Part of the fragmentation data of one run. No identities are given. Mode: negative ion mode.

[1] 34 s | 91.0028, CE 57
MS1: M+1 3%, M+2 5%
- intense (above 20% of base peak): 61.747

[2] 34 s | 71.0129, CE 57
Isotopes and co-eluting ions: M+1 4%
- intense (above 20% of base peak): 71.013
- faint (below 5%): 68.658

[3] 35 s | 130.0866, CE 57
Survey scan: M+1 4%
- intense (above 20% of base peak): 130.087
- moderate (5-20%): 109.587 69.428 76.997 105.766 75.837 51.579

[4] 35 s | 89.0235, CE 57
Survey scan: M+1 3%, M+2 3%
- intense (above 20% of base peak): 89.023
- faint (below 5%): 52.938 82.044

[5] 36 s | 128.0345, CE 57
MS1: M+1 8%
- intense (above 20% of base peak): 128.034
- moderate (5-20%): 86.167

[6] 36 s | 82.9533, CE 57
- intense (above 20% of base peak): 82.953
- moderate (5-20%): 66.958
- faint (below 5%): 79.076

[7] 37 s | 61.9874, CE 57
- intense (above 20% of base peak): 61.987
- faint (below 5%): 50.566

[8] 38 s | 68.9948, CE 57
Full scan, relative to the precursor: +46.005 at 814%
- intense (above 20% of base peak): 68.995
- faint (below 5%): 61.193 61.295 59.106

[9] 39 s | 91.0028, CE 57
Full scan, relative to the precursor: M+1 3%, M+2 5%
- intense (above 20% of base peak): 50.436 65.917 50.032

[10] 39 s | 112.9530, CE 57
- intense (above 20% of base peak): 68.995
- moderate (5-20%): 97.929 112.953

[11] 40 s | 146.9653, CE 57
- intense (above 20% of base peak): 61.987 102.948
- moderate (5-20%): 87.924 123.945

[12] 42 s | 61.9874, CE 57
- intense (above 20% of base peak): 61.987

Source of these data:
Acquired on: Thermo Q Exactive HF hybrid Orbitrap
Study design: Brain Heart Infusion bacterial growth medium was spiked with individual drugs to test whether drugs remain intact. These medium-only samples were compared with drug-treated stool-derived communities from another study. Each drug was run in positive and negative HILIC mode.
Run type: pooled QC
Run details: chromatography: HILIC; ACQUITY UPLC BEH Amide (150 x 2.1mm,1.7um); factor: Pool; material: Media; sample source: bacterial growth media
Project: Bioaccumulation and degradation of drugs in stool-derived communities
